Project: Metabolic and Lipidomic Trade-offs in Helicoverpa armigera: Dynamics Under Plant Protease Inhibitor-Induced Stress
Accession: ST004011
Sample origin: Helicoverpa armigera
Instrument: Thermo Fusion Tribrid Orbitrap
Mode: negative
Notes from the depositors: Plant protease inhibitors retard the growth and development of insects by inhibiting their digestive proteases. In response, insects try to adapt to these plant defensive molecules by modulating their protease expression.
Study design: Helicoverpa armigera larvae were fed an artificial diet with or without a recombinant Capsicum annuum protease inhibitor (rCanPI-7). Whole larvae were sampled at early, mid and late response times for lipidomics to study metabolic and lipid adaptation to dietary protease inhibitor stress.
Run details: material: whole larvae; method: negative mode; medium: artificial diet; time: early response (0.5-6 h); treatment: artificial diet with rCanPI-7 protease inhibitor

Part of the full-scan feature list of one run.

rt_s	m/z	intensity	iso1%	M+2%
852	490.823	1.2e4	-	-
852	526.855	1.2e4	-	-
852	628.795	1.0e4	-	-
854	296.890	4.4e4	-	-
854	502.849	3.2e4	-	-
854	401.925	3.2e4	-	-
854	333.938	3.0e4	-	-
854	228.903	1.8e4	-	-
854	265.950	1.5e4	-	-
854	458.867	1.1e4	-	-
854	872.770	1.0e4	-	-
854	394.971	9.6e3	-	-
855	361.163	4.2e4	-	-
855	240.928	3.3e4	-	-
855	400.909	1.9e4	-	-
855	429.150	1.3e4	34	-
855	410.956	9.2e3	-	-
855	738.697	9.1e3	69	-
856	303.057	1.7e4	-	-
856	750.698	9.8e3	49	-
863	891.710	1.5e4	-	-
868	811.739	9.8e3	53	-
869	257.051	2.7e4	-	-
869	442.893	1.6e4	-	-
870	238.931	2.2e4	-	-
871	374.906	2.5e4	-	-
871	308.916	1.7e4	-	-
871	588.897	1.1e4	-	-
876	742.538	2.6e4	58	-
876	726.543	1.1e4	-	-
877	919.741	3.6e4	69	-
880	925.748	9.3e3	-	-
883	933.757	1.1e4	71	-
885	455.101	1.2e4	-	-
885	238.931	9.4e3	-	-
891	947.772	9.3e4	64	22
895	830.591	3.2e4	52	-
895	802.559	2.5e4	38	-
895	826.559	2.5e4	61	-
895	828.575	2.5e4	50	-
895	804.575	1.4e4	-	-
895	775.596	1.2e4	-	-
898	961.788	2.1e4	88	-
900	889.673	1.3e4	34	-
900	931.778	1.3e4	-	-
902	888.670	2.3e4	-	-
902	932.782	9.6e3	-	-
909	989.822	2.7e4	-	-
911	990.825	1.8e4	-	-
914	959.812	1.6e4	72	23
916	1004.841	4.1e4	36	11
919	1003.838	5.2e4	-	-
919	1017.853	1.3e4	70	-
928	326.985	1.3e4	-	-
929	298.247	1.2e4	-	-
932	916.694	1.1e4	-	-
932	982.674	1.7e4	-	-
933	1031.870	1.7e4	56	-
935	914.687	5.7e4	60	-
935	367.052	1.1e4	-	-
937	257.176	9.2e3	-	-
939	983.678	9.8e3	44	-
941	341.146	1.4e4	-	-
943	338.198	5.8e4	-	-
944	299.099	4.5e4	-	-
944	345.104	2.9e4	-	-
946	357.094	1.0e4	-	-
949	339.201	1.7e4	-	-
952	298.888	4.4e4	-	-
954	228.903	2.9e4	-	-
954	354.850	1.6e4	-	-
954	356.847	1.6e4	-	-
955	446.907	1.1e4	-	-
961	312.973	9.2e3	-	-
962	268.984	1.1e4	-	-
964	261.135	1.2e4	-	-
966	296.891	7.0e4	-	-
966	361.164	4.4e4	-	-
966	323.910	2.2e4	-	-
966	288.859	1.9e4	-	-
970	482.793	1.1e4	-	-
970	255.922	1.1e4	-	-
970	329.234	9.4e3	-	-
971	364.878	7.8e4	-	-
971	286.862	1.8e4	-	-
971	890.719	1.3e4	-	-
971	820.735	1.1e4	-	-
971	643.853	9.2e3	-	-
973	764.773	4.0e4	-	-
973	492.822	3.5e4	-	-
973	436.860	1.4e4	-	-
975	424.834	2.6e4	-	-
975	253.145	1.4e4	-	-
975	548.784	1.2e4	-	-
975	376.911	9.4e3	-	-
977	422.838	2.5e4	-	-
977	776.798	1.3e4	-	-
977	378.278	1.1e4	-	-
978	491.361	2.2e4	31	-
978	754.744	1.5e4	-	-
978	451.854	1.1e4	-	-
978	315.255	1.1e4	-	-
980	560.810	4.4e4	-	-
980	379.270	3.2e4	-	-
980	462.960	1.5e4	-	-
980	362.167	1.0e4	-	-
980	902.745	9.8e3	-	-
982	686.756	1.8e4	-	-
982	230.900	1.8e4	-	-
982	1104.711	1.0e4	-	-
982	473.284	1.0e4	-	-
984	325.185	2.1e4	-	-
984	822.732	1.5e4	-	-
984	501.858	1.3e4	-	-
984	766.770	1.2e4	-	-
984	328.169	1.1e4	-	-
986	366.876	5.3e4	-	-
986	504.848	1.9e4	-	-
986	630.794	1.6e4	-	-
986	1170.012	1.4e4	83	-
986	528.854	1.1e4	-	-
986	519.841	1.0e4	-	-
986	310.175	1.0e4	-	-
987	581.528	3.8e4	-	-
987	494.819	1.3e4	-	-
987	449.856	1.1e4	-	-
989	832.761	3.2e4	-	-
989	830.764	3.1e4	-	-
989	966.739	2.0e4	-	-
989	597.858	1.4e4	-	-
989	1034.726	1.1e4	-	-
989	834.758	9.7e3	-	-
989	536.904	9.2e3	-	-
991	840.792	7.6e4	-	-
991	434.863	7.4e4	-	-
991	375.911	2.2e4	-	-
991	637.591	2.0e4	-	-
991	581.871	1.8e4	-	-
991	546.934	1.6e4	-	-
991	394.972	1.3e4	-	-
991	393.895	1.2e4	-	-
993	626.801	5.0e4	-	-
993	694.788	4.9e4	17	-
993	490.825	4.0e4	-	-
993	265.951	2.9e4	-	-
993	265.149	1.9e4	-	-
993	618.769	1.6e4	-	-
993	550.781	1.6e4	-	-
993	562.806	1.6e4	-	-
993	410.958	1.6e4	-	-
993	517.844	1.6e4	-	-
993	653.820	1.4e4	-	-
993	620.766	1.2e4	-	-
993	444.899	1.1e4	-	-
993	503.855	1.0e4	-	-
993	445.074	9.3e3	-	-
995	420.251	1.4e4	-	-
995	342.970	1.3e4	-	-
995	732.817	9.3e3	-	-
996	558.813	4.8e4	-	-
996	461.882	1.3e4	-	-
996	789.795	1.0e4	-	-
998	527.873	4.1e4	-	-
998	572.835	1.8e4	-	-
998	529.870	1.6e4	-	-
998	684.759	1.5e4	-	-
998	707.818	1.4e4	-	-
998	359.099	1.2e4	-	-
1000	898.751	2.7e4	-	-
1000	875.785	2.0e4	-	-
1000	587.829	1.1e4	-	-
1000	924.823	9.2e3	-	-
1002	935.800	1.1e4	-	-
1002	368.873	1.1e4	-	-
1002	857.783	9.4e3	-	-
1003	391.898	2.6e4	-	-
1003	731.837	2.5e4	-	-
1003	582.531	1.7e4	-	-
1003	1198.044	1.5e4	-	-
1003	599.531	1.5e4	-	-
1003	938.758	9.2e3	-	-
1005	377.274	5.4e4	-	-
1005	429.152	1.9e4	-	-
1005	497.139	1.4e4	-	-
1007	609.559	4.9e4	42	-
1007	968.736	2.0e4	-	-
1007	721.808	1.2e4	-	-
1007	758.334	9.3e3	-	-
1007	362.938	9.2e3	-	-
1009	910.777	4.1e4	-	-
1009	916.704	2.2e4	65	-
1009	608.848	1.8e4	-	-
1009	1114.741	1.7e4	-	-
1009	616.772	1.5e4	-	-
1011	240.929	5.0e4	-	-
1011	696.785	5.0e4	-	-
1011	752.747	1.1e4	-	-
1011	571.499	1.1e4	-	-
1011	899.751	9.5e3	-	-
1012	409.312	2.2e4	-	-
1012	478.946	1.4e4	-	-
1012	854.302	9.4e3	-	-
1014	311.169	1.9e4	-	-
1014	311.202	1.1e4	-	-
1014	688.754	9.5e3	-	-
1016	649.858	1.7e4	-	-
1016	585.832	1.5e4	-	-
1016	1104.711	1.1e4	-	-
1016	923.288	1.0e4	-	-
1016	792.328	9.9e3	-	-
1016	992.811	9.4e3	-	-
1018	401.926	5.5e4	-	-
1018	530.948	1.6e4	-	-
1018	677.835	1.4e4	-	-
1018	614.921	1.4e4	-	-
1018	1036.723	1.3e4	-	-
1018	633.115	1.2e4	-	-
1020	908.780	5.7e4	-	-
1020	628.798	4.8e4	-	-
1020	762.776	4.1e4	-	-
1020	459.885	3.5e4	-	-
1020	876.785	1.4e4	-	-
1020	689.348	1.3e4	-	-
1020	944.772	9.5e3	-	-
1020	665.382	9.4e3	-	-
1021	1044.755	2.5e4	-	-
1021	900.748	2.4e4	-	-
1021	639.830	1.3e4	-	-
1021	285.208	1.2e4	-	-
1021	808.797	1.1e4	-	-
1021	691.467	1.1e4	-	-
1023	664.829	1.1e4	-	-
1023	672.821	9.4e3	-	-
1023	997.828	9.2e3	-	-
1025	607.850	2.1e4	-	-
1025	708.811	1.8e4	-	-
1025	640.823	1.6e4	-	-
1025	598.936	1.5e4	-	-
1025	584.816	1.3e4	-	-
1025	565.127	1.2e4	-	-
1025	904.765	1.2e4	-	-
1027	867.813	1.2e4	-	-
1029	774.802	7.7e4	-	-
1029	739.810	1.9e4	-	-
1029	569.845	1.7e4	-	-
1029	734.795	1.3e4	-	-
1029	720.791	1.2e4	-	-
1029	666.808	1.0e4	-	-
1029	779.816	1.0e4	-	-
1029	519.841	9.8e3	-	-
1030	947.789	2.2e4	-	-
1030	671.822	1.8e4	-	-
1030	318.948	1.5e4	-	-
1030	724.340	1.2e4	-	-
1030	700.801	9.8e3	-	-
1032	698.782	1.8e4	-	-
1032	682.909	1.5e4	-	-
1032	855.301	1.1e4	-	-
1032	1108.727	1.1e4	-	-
1032	966.312	9.5e3	-	-
1032	701.103	9.4e3	-	-
1032	727.847	9.2e3	-	-
1034	663.849	3.4e4	-	-
1034	1046.753	1.9e4	-	-
1034	860.315	1.1e4	-	-
1034	894.309	1.0e4	-	-
1034	602.836	1.0e4	-	-
1034	292.987	9.6e3	-	-
1034	682.851	9.6e3	-	-
1034	690.347	9.3e3	-	-
1036	977.767	1.9e4	-	-
1036	738.811	1.5e4	-	-
1036	944.772	1.2e4	-	-
1036	813.811	1.2e4	-	-
1036	723.537	1.1e4	-	-
1036	516.828	9.3e3	-	-
1037	637.832	2.4e4	-	-
1039	972.752	1.2e4	-	-
1039	750.896	1.1e4	-	-
1041	978.765	3.0e4	-	-
1041	777.820	2.8e4	-	-
1041	841.793	2.4e4	-	-
1041	307.923	1.5e4	-	-
1041	877.842	1.4e4	-	-
1041	942.774	1.3e4	-	-
1041	791.329	1.3e4	78	-
1041	935.801	1.2e4	-	-
1041	574.855	1.1e4	-	-
1041	732.817	1.0e4	-	-
1041	1119.756	9.5e3	-	-
1041	663.435	9.2e3	-	-
1043	333.939	4.7e4	-	-
1043	595.861	3.9e4	-	-
1043	642.843	2.6e4	-	-
1043	573.857	1.2e4	-	-
1043	603.834	1.0e4	-	-
1045	842.789	5.7e4	18	-
1045	673.877	3.9e4	-	-
1045	675.838	3.0e4	-	-
1045	705.819	2.4e4	-	-
1045	909.780	2.1e4	-	-
1045	670.823	2.0e4	-	-
1045	1112.743	1.7e4	-	-
1045	665.846	1.2e4	-	-
1045	775.805	1.1e4	-	-
1045	824.814	1.0e4	-	-
1046	976.768	4.0e4	-	-
1046	676.836	3.2e4	-	-
1046	709.832	3.0e4	-	-
1046	641.844	2.8e4	-	-
1046	943.772	1.9e4	-	-
1046	806.799	1.5e4	-	-
1046	655.354	1.4e4	-	-
1046	874.787	1.3e4	-	-
1046	329.234	1.0e4	-	-
1048	743.826	3.4e4	-	-
1048	913.795	2.3e4	-	-
1048	799.825	1.9e4	-	-
1048	847.804	1.5e4	-	-
1048	745.823	1.5e4	-	-
1048	757.335	1.2e4	-	-
1048	758.334	1.0e4	-	-
1050	443.898	3.7e4	-	-
1050	825.323	1.7e4	-	-
1050	893.310	1.5e4	-	-
1050	1079.748	1.2e4	-	-
1050	1147.735	1.1e4	-	-
1050	961.297	1.0e4	-	-
1050	1181.730	1.0e4	-	-
1052	778.818	2.9e4	-	-
1052	845.807	2.5e4	-	-
1052	773.806	2.3e4	-	-
1052	1083.763	2.0e4	87	-
1052	660.369	1.6e4	-	-
1052	1010.763	1.6e4	83	-
1052	1182.728	1.4e4	-	-
1052	390.882	1.2e4	-	-
1052	1113.743	1.1e4	-	-
1052	682.353	9.7e3	-	-
1054	537.902	6.9e4	-	-
1054	744.824	3.1e4	-	-
1054	710.831	3.0e4	-	-
1054	811.813	3.0e4	-	-
1054	846.806	2.9e4	-	-
1054	880.800	2.8e4	43	-
1054	377.087	2.4e4	-	-
1054	809.854	1.8e4	-	-
1054	1049.770	1.7e4	-	-
1054	513.883	1.7e4	-	-
1054	723.341	1.5e4	74	-
1054	934.783	1.5e4	-	-
1054	927.303	1.4e4	-	-
1054	498.914	1.4e4	-	-
1054	716.347	1.4e4	-	-
1054	859.316	1.2e4	-	-
1054	784.334	1.1e4	-	-
1054	750.341	9.5e3	-	-
1055	812.812	3.2e4	-	-
1055	953.802	3.0e4	-	-
1055	613.863	2.9e4	-	-
1055	982.781	2.4e4	52	-
1055	1016.774	2.3e4	54	-
1055	948.787	2.3e4	-	-
1055	1117.757	2.1e4	84	-
1055	981.782	2.1e4	-	-
1055	807.797	1.8e4	-	-
1055	1045.755	1.6e4	-	-
1055	647.360	1.4e4	-	-
1055	681.354	1.3e4	-	-
1055	445.075	1.2e4	-	-
1055	596.842	1.1e4	-	-
1057	748.840	7.3e4	59	16
1057	715.848	6.7e4	-	-
1057	680.852	6.4e4	63	-
1057	612.865	4.2e4	-	-
1057	879.801	2.9e4	-	-
1057	1015.776	2.2e4	-	-
1057	1050.769	2.1e4	52	-
1057	796.343	1.9e4	-	-
1057	817.330	1.9e4	74	-
1057	715.348	1.8e4	-	-
1057	1185.744	1.8e4	101	-
1057	666.923	1.6e4	-	-
1057	1180.730	1.4e4	-	-
1057	1131.266	1.1e4	-	-
1057	1062.773	1.0e4	-	-
1059	816.828	6.9e4	66	18
1059	914.793	2.5e4	-	-
1059	728.356	2.2e4	-	-
1059	1151.752	1.8e4	102	-
1059	919.311	1.7e4	-	-
1059	717.846	1.6e4	-	-
1059	1157.268	1.4e4	-	-
1059	687.368	1.3e4	-	-
1059	520.935	9.9e3	-	-
1061	1021.789	3.9e4	-	-
1061	749.342	1.6e4	-	-
1061	1056.285	1.5e4	-	-
1061	1124.273	1.1e4	-	-
1061	611.864	1.1e4	-	-
